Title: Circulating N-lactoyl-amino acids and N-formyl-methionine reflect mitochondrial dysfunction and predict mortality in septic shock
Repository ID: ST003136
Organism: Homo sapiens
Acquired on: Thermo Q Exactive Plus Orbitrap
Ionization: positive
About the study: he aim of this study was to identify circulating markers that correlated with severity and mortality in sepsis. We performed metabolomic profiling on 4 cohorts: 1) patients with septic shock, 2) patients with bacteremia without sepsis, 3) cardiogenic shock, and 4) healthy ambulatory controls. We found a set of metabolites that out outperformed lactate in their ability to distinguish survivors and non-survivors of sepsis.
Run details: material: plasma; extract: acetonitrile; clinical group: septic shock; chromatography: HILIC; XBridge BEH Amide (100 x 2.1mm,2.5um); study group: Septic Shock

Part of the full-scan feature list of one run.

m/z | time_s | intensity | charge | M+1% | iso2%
124.076 | 142 | 5.7e4 | - | - | -
415.113 | 142 | 4.8e4 | - | - | -
300.134 | 142 | 4.6e4 | - | - | -
172.097 | 142 | 4.2e4 | - | - | -
350.117 | 143 | 5.0e5 | 1 | 16 | -
122.081 | 143 | 4.4e5 | - | - | -
409.126 | 143 | 4.0e5 | 1 | 18 | -
429.116 | 143 | 3.5e5 | 1 | 21 | -
178.131 | 143 | 2.2e5 | - | - | -
305.186 | 143 | 1.3e5 | - | - | -
386.290 | 143 | 1.1e5 | - | - | -
454.293 | 143 | 1.1e5 | - | - | -
445.090 | 143 | 1.0e5 | - | - | -
162.055 | 143 | 9.1e4 | - | - | -
142.086 | 143 | 8.2e4 | - | - | -
263.075 | 143 | 7.8e4 | - | - | -
359.124 | 143 | 7.4e4 | - | - | -
394.254 | 143 | 6.3e4 | - | - | -
277.118 | 143 | 5.6e4 | - | - | -
199.094 | 143 | 5.4e4 | - | - | -
103.039 | 143 | 5.3e4 | - | - | -
133.065 | 143 | 4.6e4 | - | - | -
248.128 | 143 | 4.2e4 | - | - | -
160.097 | 144 | 5.7e5 | 1 | 8 | -
250.126 | 144 | 3.1e5 | - | - | -
314.141 | 144 | 2.2e5 | - | - | -
482.324 | 144 | 2.1e5 | - | - | -
129.066 | 144 | 1.7e5 | - | - | -
104.992 | 144 | 1.2e5 | - | - | -
310.111 | 144 | 1.2e5 | - | - | -
84.044 | 144 | 1.1e5 | - | - | -
145.061 | 144 | 8.5e4 | - | - | -
416.228 | 144 | 8.1e4 | - | - | -
415.134 | 144 | 7.7e4 | - | - | -
251.078 | 144 | 7.2e4 | - | - | -
182.078 | 144 | 7.0e4 | - | - | -
137.046 | 144 | 5.9e4 | - | - | -
105.070 | 144 | 5.2e4 | - | - | -
316.239 | 144 | 5.0e4 | - | - | -
181.058 | 144 | 4.7e4 | - | - | -
112.051 | 144 | 4.1e4 | - | - | -
363.239 | 144 | 4.1e4 | - | - | -
273.127 | 145 | 8.3e4 | - | - | -
128.071 | 145 | 7.9e4 | - | - | -
155.118 | 145 | 5.2e4 | - | - | -
134.081 | 145 | 4.8e4 | - | - | -
184.108 | 147 | 3.2e5 | 1 | 9 | -
145.097 | 147 | 2.6e5 | - | - | -
109.032 | 147 | 1.2e5 | - | - | -
314.069 | 147 | 6.2e4 | - | - | -
318.170 | 147 | 4.4e4 | - | - | -
167.079 | 149 | 1.6e5 | - | - | -
416.769 | 149 | 4.6e4 | - | - | -
872.998 | 149 | 4.3e4 | - | - | -
435.199 | 149 | 4.2e4 | - | - | -
384.274 | 150 | 7.6e4 | - | - | -
96.044 | 152 | 3.7e5 | - | - | -
821.353 | 152 | 4.3e4 | - | - | -
167.056 | 153 | 4.0e4 | - | - | -
467.165 | 154 | 6.9e4 | - | - | -
162.038 | 154 | 5.7e4 | - | - | -
877.332 | 154 | 4.6e4 | - | - | -
369.130 | 154 | 4.1e4 | - | - | -
86.060 | 155 | 3.6e5 | - | - | -
550.171 | 156 | 6.1e5 | 1 | 25 | -
102.066 | 156 | 5.0e5 | - | - | -
158.092 | 156 | 2.3e5 | - | - | -
127.087 | 156 | 2.1e5 | - | - | -
274.086 | 156 | 1.2e5 | - | - | -
376.096 | 156 | 1.2e5 | - | - | -
331.104 | 156 | 1.1e5 | - | - | -
575.314 | 156 | 8.0e4 | - | - | -
619.340 | 156 | 7.8e4 | 2 | 75 | -
288.119 | 156 | 5.9e4 | - | - | -
307.263 | 156 | 4.6e4 | - | - | -
122.069 | 156 | 4.2e4 | - | - | -
312.217 | 158 | 5.4e5 | 1 | 20 | -
114.037 | 158 | 5.1e5 | 1 | 6 | -
150.058 | 158 | 3.0e5 | - | - | -
996.297 | 158 | 2.6e5 | 1 | 51 | 20
172.040 | 158 | 2.2e5 | - | - | -
438.280 | 158 | 1.9e5 | 2 | 39 | -
302.233 | 158 | 1.7e5 | 1 | 17 | -
416.269 | 158 | 1.5e5 | - | - | -
310.155 | 158 | 1.4e5 | - | - | -
510.164 | 158 | 1.1e5 | - | - | -
641.353 | 158 | 9.3e4 | 2 | 61 | -
597.326 | 158 | 9.1e4 | - | - | -
553.300 | 158 | 5.6e4 | - | - | -
246.087 | 158 | 4.9e4 | - | - | -
649.340 | 158 | 4.7e4 | - | - | -
627.327 | 158 | 4.7e4 | - | - | -
605.314 | 158 | 4.3e4 | - | - | -
291.252 | 159 | 6.5e4 | - | - | -
995.073 | 159 | 6.0e4 | - | - | -
357.075 | 159 | 5.5e4 | - | - | -
788.333 | 159 | 4.8e4 | - | - | -
784.948 | 159 | 4.3e4 | - | - | -
74.096 | 160 | 3.8e5 | - | - | -
211.119 | 160 | 6.6e4 | - | - | -
115.050 | 161 | 9.6e5 | - | - | -
132.044 | 161 | 1.7e5 | - | - | -
199.083 | 161 | 8.1e4 | - | - | -
743.806 | 161 | 5.1e4 | - | - | -
318.170 | 162 | 1.5e5 | 1 | 20 | -
167.093 | 162 | 1.3e5 | - | - | -
336.217 | 162 | 1.1e5 | 1 | 28 | -
151.075 | 162 | 4.7e4 | - | - | -
482.307 | 164 | 6.9e5 | 2 | 42 | -
300.217 | 164 | 2.5e5 | - | - | -
116.071 | 164 | 1.9e5 | - | - | -
549.195 | 164 | 1.1e5 | - | - | -
776.826 | 164 | 1.0e5 | - | - | -
291.253 | 164 | 7.9e4 | - | - | -
303.170 | 164 | 6.5e4 | - | - | -
290.230 | 164 | 6.1e4 | - | - | -
799.623 | 164 | 4.9e4 | - | - | -
898.682 | 164 | 4.4e4 | - | - | -
785.281 | 164 | 4.2e4 | - | - | -
194.130 | 164 | 4.1e4 | - | - | -
358.259 | 165 | 9.2e5 | 1 | 19 | -
460.295 | 165 | 6.0e5 | 2 | 29 | -
593.876 | 165 | 1.5e5 | - | - | -
356.243 | 165 | 1.1e5 | - | - | -
142.061 | 165 | 8.5e4 | - | - | -
907.021 | 165 | 6.2e4 | - | - | -
400.926 | 166 | 1.2e5 | - | - | -
85.028 | 166 | 8.4e4 | - | - | -
432.311 | 166 | 6.4e4 | - | - | -
330.227 | 166 | 6.1e4 | - | - | -
755.314 | 166 | 5.1e4 | - | - | -
872.309 | 166 | 5.0e4 | 3 | 84 | -
301.155 | 166 | 4.6e4 | - | - | -
937.042 | 166 | 4.3e4 | - | - | -
966.394 | 166 | 4.2e4 | - | - | -
616.390 | 166 | 4.2e4 | - | - | -
509.161 | 167 | 3.7e5 | - | - | -
128.082 | 167 | 2.9e5 | - | - | -
312.126 | 167 | 1.1e5 | - | - | -
507.127 | 167 | 8.3e4 | - | - | -
409.926 | 167 | 7.3e4 | - | - | -
744.056 | 167 | 7.3e4 | - | - | -
450.321 | 167 | 6.0e4 | - | - | -
245.096 | 167 | 5.7e4 | - | - | -
867.993 | 167 | 5.2e4 | - | - | -
594.377 | 167 | 4.6e4 | - | - | -
220.108 | 167 | 4.4e4 | - | - | -
198.149 | 167 | 4.2e4 | - | - | -
950.042 | 167 | 4.0e4 | - | - | -
102.055 | 168 | 2.5e5 | - | - | -
235.119 | 168 | 2.1e5 | - | - | -
247.050 | 168 | 1.2e5 | - | - | -
534.164 | 168 | 1.1e5 | - | - | -
161.046 | 168 | 8.2e4 | - | - | -
198.062 | 168 | 7.2e4 | - | - | -
830.138 | 168 | 7.0e4 | - | - | -
146.081 | 168 | 6.1e4 | - | - | -
301.220 | 168 | 5.1e4 | - | - | -
591.317 | 168 | 5.0e4 | - | - | -
82.053 | 168 | 4.5e4 | - | - | -
140.082 | 168 | 4.2e4 | - | - | -
460.964 | 168 | 4.2e4 | - | - | -
174.087 | 170 | 1.4e5 | - | - | -
377.145 | 170 | 1.1e5 | - | - | -
153.006 | 170 | 9.0e4 | - | - | -
167.074 | 170 | 7.6e4 | - | - | -
464.181 | 170 | 7.0e4 | - | - | -
137.046 | 170 | 6.6e4 | - | - | -
267.170 | 170 | 6.2e4 | - | - | -
183.074 | 171 | 1.8e5 | - | - | -
132.987 | 171 | 1.6e5 | - | - | -
259.086 | 171 | 6.2e4 | - | - | -
251.075 | 171 | 5.6e4 | - | - | -
248.168 | 171 | 5.3e4 | - | - | -
161.092 | 172 | 1.3e5 | - | - | -
626.164 | 172 | 1.2e5 | - | - | -
173.103 | 172 | 8.8e4 | - | - | -
160.108 | 172 | 7.8e4 | - | - | -
399.128 | 172 | 4.6e4 | - | - | -
132.077 | 173 | 1.2e5 | - | - | -
424.601 | 173 | 9.1e4 | 3 | 86 | -
585.268 | 173 | 8.6e4 | - | - | -
116.107 | 173 | 4.4e4 | - | - | -
180.065 | 174 | 3.7e5 | 1 | 12 | -
190.050 | 174 | 2.5e5 | - | - | -
544.147 | 174 | 1.4e5 | - | - | -
556.147 | 174 | 9.7e4 | - | - | -
341.006 | 174 | 8.2e4 | - | - | -
314.069 | 174 | 7.1e4 | - | - | -
272.169 | 174 | 5.4e4 | - | - | -
825.182 | 174 | 5.3e4 | - | - | -
468.961 | 174 | 4.9e4 | - | - | -
675.183 | 174 | 4.3e4 | - | - | -
572.364 | 174 | 4.0e4 | - | - | -
415.601 | 176 | 5.2e5 | 3 | 67 | -
105.034 | 176 | 3.4e5 | - | - | -
551.192 | 176 | 2.1e5 | - | - | -
334.124 | 176 | 8.9e4 | - | - | -
108.056 | 176 | 8.3e4 | - | - | -
611.212 | 176 | 8.0e4 | - | - | -
522.165 | 176 | 7.0e4 | - | - | -
243.134 | 176 | 6.5e4 | - | - | -
582.245 | 176 | 6.5e4 | - | - | -
301.118 | 176 | 4.0e4 | - | - | -
174.055 | 177 | 7.3e4 | - | - | -
410.260 | 177 | 7.1e4 | - | - | -
334.165 | 177 | 5.9e4 | - | - | -
364.142 | 177 | 4.3e4 | - | - | -
583.255 | 178 | 1.1e6 | 1 | 36 | -
528.095 | 178 | 1.0e6 | 1 | 26 | 12
430.277 | 178 | 1.0e6 | 3 | 67 | -
548.192 | 178 | 4.1e5 | - | - | -
681.427 | 178 | 3.9e5 | - | - | -
271.165 | 178 | 3.1e5 | - | - | -
409.147 | 178 | 3.1e5 | - | - | -
479.229 | 178 | 2.2e5 | 1 | 32 | -
281.113 | 178 | 1.8e5 | - | - | -
387.165 | 178 | 1.5e5 | - | - | -
303.095 | 178 | 1.3e5 | - | - | -
398.078 | 178 | 1.3e5 | - | - | -
245.186 | 178 | 1.2e5 | - | - | -
215.070 | 178 | 1.2e5 | - | - | -
439.276 | 178 | 1.1e5 | 3 | 64 | -
453.952 | 178 | 1.0e5 | - | - | -
70.709 | 178 | 9.7e4 | - | - | -
73.155 | 178 | 8.7e4 | - | - | -
248.059 | 178 | 7.3e4 | - | - | -
70.765 | 178 | 5.9e4 | - | - | -
797.216 | 178 | 5.8e4 | - | - | -
898.278 | 178 | 5.7e4 | - | - | -
210.114 | 178 | 5.5e4 | - | - | -
73.211 | 178 | 4.9e4 | - | - | -
197.084 | 178 | 4.8e4 | - | - | -
141.139 | 178 | 4.3e4 | - | - | -
154.061 | 179 | 9.9e5 | 1 | 7 | -
286.103 | 179 | 7.9e5 | 1 | 11 | -
702.939 | 179 | 7.2e5 | 1 | 14 | -
283.104 | 179 | 5.5e5 | 1 | 13 | -
558.312 | 179 | 4.6e5 | - | - | -
193.097 | 179 | 3.8e5 | 1 | 10 | -
166.072 | 179 | 2.4e5 | - | - | -
86.060 | 179 | 2.3e5 | - | - | -
882.283 | 179 | 2.0e5 | 1 | 43 | -
519.241 | 179 | 1.3e5 | - | - | -
341.157 | 179 | 1.3e5 | - | - | -
386.124 | 179 | 7.6e4 | - | - | -
507.135 | 179 | 7.4e4 | - | - | -
230.140 | 179 | 7.1e4 | - | - | -
195.076 | 179 | 6.6e4 | - | - | -
775.234 | 179 | 6.2e4 | - | - | -
165.091 | 179 | 4.5e4 | - | - | -
228.232 | 179 | 4.5e4 | - | - | -
794.216 | 179 | 4.1e4 | - | - | -
246.108 | 180 | 3.7e5 | 1 | 11 | -
202.180 | 180 | 1.8e5 | - | - | -
681.928 | 180 | 1.2e5 | - | - | -
425.120 | 180 | 5.0e4 | - | - | -
470.259 | 180 | 4.1e4 | - | - | -
155.070 | 180 | 4.1e4 | - | - | -
459.962 | 182 | 9.7e5 | - | - | -
308.085 | 182 | 7.0e5 | 1 | 12 | -
602.338 | 182 | 5.6e5 | 1 | 33 | -
305.086 | 182 | 4.8e5 | 1 | 14 | -
563.267 | 182 | 2.7e5 | 1 | 27 | -
324.059 | 182 | 2.5e5 | - | - | -
136.062 | 182 | 2.2e5 | - | - | -
199.001 | 182 | 1.5e5 | - | - | -
514.285 | 182 | 9.2e4 | - | - | -
454.286 | 182 | 8.3e4 | - | - | -
475.215 | 182 | 7.9e4 | - | - | -
605.236 | 182 | 6.6e4 | - | - | -
200.997 | 182 | 6.4e4 | - | - | -
75.601 | 182 | 5.9e4 | - | - | -
288.087 | 182 | 5.3e4 | - | - | -
597.098 | 182 | 4.9e4 | - | - | -
78.047 | 182 | 4.2e4 | - | - | -
702.437 | 183 | 9.8e5 | 1 | 29 | -
257.149 | 183 | 2.5e5 | - | - | -
279.131 | 183 | 2.5e5 | - | - | -
293.147 | 183 | 2.3e5 | - | - | -
904.267 | 183 | 7.8e4 | 1 | 56 | -
430.162 | 183 | 5.4e4 | - | - | -
289.071 | 183 | 4.5e4 | - | - | -
181.061 | 183 | 4.5e4 | - | - | -
166.114 | 183 | 4.5e4 | - | - | -
122.081 | 184 | 5.3e5 | - | - | -
359.124 | 184 | 1.5e5 | - | - | -
321.059 | 184 | 1.4e5 | - | - | -
174.103 | 184 | 5.7e4 | - | - | -
305.197 | 185 | 8.5e4 | - | - | -
528.316 | 185 | 6.0e4 | - | - | -
133.089 | 185 | 4.9e4 | - | - | -
167.120 | 185 | 4.8e4 | - | - | -
128.953 | 185 | 4.6e4 | - | - | -
175.002 | 186 | 7.4e5 | - | - | -
295.066 | 186 | 3.1e5 | - | - | -
104.992 | 186 | 1.6e5 | - | - | -
200.054 | 186 | 1.3e5 | - | - | -
607.293 | 186 | 1.3e5 | - | - | -
224.029 | 186 | 9.5e4 | - | - | -
431.108 | 186 | 8.4e4 | - | - | -
117.070 | 186 | 7.1e4 | - | - | -
308.184 | 186 | 5.1e4 | - | - | -
330.098 | 186 | 4.1e4 | - | - | -
724.450 | 188 | 7.7e5 | 2 | 73 | -
415.134 | 188 | 4.1e5 | 1 | 19 | -
134.096 | 188 | 2.7e5 | - | - | -
504.656 | 188 | 1.6e5 | - | - | -
226.068 | 188 | 1.5e5 | - | - | -
152.107 | 188 | 1.4e5 | - | - | -
111.092 | 188 | 4.8e4 | - | - | -
431.129 | 188 | 4.2e4 | - | - | -
746.463 | 189 | 7.2e5 | 2 | 66 | -
138.043 | 189 | 3.6e5 | - | - | -
407.131 | 189 | 2.7e5 | - | - | -
273.084 | 189 | 1.2e5 | - | - | -
195.099 | 189 | 1.0e5 | - | - | -
159.076 | 189 | 7.4e4 | - | - | -
768.476 | 190 | 7.5e5 | 2 | 82 | -
80.948 | 190 | 6.7e5 | - | - | -
257.113 | 190 | 4.5e5 | - | - | -
188.071 | 190 | 3.4e5 | - | - | -
484.229 | 190 | 2.8e5 | - | - | -
82.945 | 190 | 2.7e5 | - | - | -
152.022 | 190 | 2.3e5 | - | - | -
396.162 | 190 | 2.3e5 | - | - | -
96.922 | 190 | 2.1e5 | - | - | -
186.076 | 190 | 1.9e5 | - | - | -
456.310 | 190 | 1.8e5 | - | - | -
360.274 | 190 | 1.2e5 | - | - | -
370.208 | 190 | 1.1e5 | - | - | -
718.021 | 190 | 9.0e4 | - | - | -
196.865 | 190 | 8.2e4 | - | - | -
73.076 | 190 | 7.4e4 | - | - | -
504.991 | 190 | 5.9e4 | - | - | -
646.363 | 190 | 5.7e4 | - | - | -
329.005 | 190 | 5.3e4 | - | - | -
114.025 | 191 | 8.1e5 | - | - | -
790.490 | 191 | 4.9e5 | 2 | 78 | -
563.023 | 191 | 2.4e5 | - | - | -
245.077 | 191 | 2.4e5 | - | - | -
500.223 | 191 | 1.8e5 | - | - | -
251.101 | 191 | 1.4e5 | - | - | -
548.682 | 191 | 1.3e5 | - | - | -
603.197 | 191 | 1.2e5 | - | - | -
478.197 | 191 | 1.0e5 | - | - | -
787.832 | 191 | 8.8e4 | - | - | -
562.355 | 192 | 5.3e5 | 1 | 27 | -
370.172 | 192 | 4.1e5 | - | - | -
812.503 | 192 | 4.1e5 | 2 | 94 | -
835.017 | 192 | 2.9e5 | - | - | -
86.071 | 192 | 1.9e5 | - | - | -
479.202 | 192 | 1.4e5 | - | - | -
227.086 | 192 | 1.4e5 | - | - | -
198.862 | 192 | 9.7e4 | - | - | -
907.018 | 192 | 8.8e4 | - | - | -
279.159 | 192 | 7.6e4 | - | - | -
402.285 | 192 | 7.3e4 | - | - | -
857.635 | 192 | 7.3e4 | - | - | -
339.141 | 194 | 6.4e5 | - | - | -
354.047 | 194 | 2.4e5 | - | - | -
155.093 | 194 | 2.1e5 | - | - | -
274.201 | 194 | 1.8e5 | - | - | -
606.715 | 194 | 1.7e5 | 3 | 67 | -
957.381 | 194 | 1.5e5 | - | - | -
302.196 | 194 | 1.5e5 | - | - | -
498.208 | 194 | 1.3e5 | - | - | -
71.048 | 194 | 8.7e4 | - | - | -
114.081 | 195 | 1.0e6 | - | - | -
547.680 | 195 | 8.0e5 | 3 | 80 | -
100.076 | 195 | 4.5e5 | - | - | -
249.107 | 195 | 4.2e5 | - | - | -
856.527 | 195 | 1.9e5 | - | - | -
170.092 | 195 | 9.0e4 | - | - | -
332.243 | 196 | 8.5e5 | 1 | 18 | -
562.690 | 196 | 5.7e5 | - | - | -
371.167 | 196 | 2.9e5 | - | - | -
834.515 | 196 | 2.7e5 | 1 | 44 | -
256.300 | 196 | 1.3e5 | - | - | -
759.286 | 196 | 9.5e4 | - | - | -
72.044 | 196 | 7.3e4 | - | - | -
577.030 | 197 | 3.9e5 | 3 | 100 | -
112.050 | 197 | 3.7e5 | - | - | -
402.176 | 197 | 3.7e5 | 1 | 24 | -
279.131 | 197 | 3.2e5 | - | - | -
591.706 | 197 | 3.1e5 | 3 | 92 | -
99.043 | 197 | 2.1e5 | - | - | -
878.540 | 197 | 1.4e5 | 2 | 93 | -
114.733 | 198 | 3.0e5 | - | - | -
113.405 | 198 | 3.0e5 | - | - | -
606.381 | 198 | 1.4e5 | - | - | -
857.029 | 198 | 1.3e5 | - | - | -
513.657 | 198 | 1.2e5 | - | - | -
621.055 | 198 | 1.2e5 | - | - | -
385.149 | 199 | 8.0e5 | 1 | 22 | -
226.082 | 199 | 4.1e5 | - | - | -
179.107 | 199 | 3.4e5 | - | - | -
113.404 | 199 | 2.5e5 | - | - | -
603.292 | 199 | 1.8e5 | - | - | -
302.139 | 199 | 1.4e5 | - | - | -
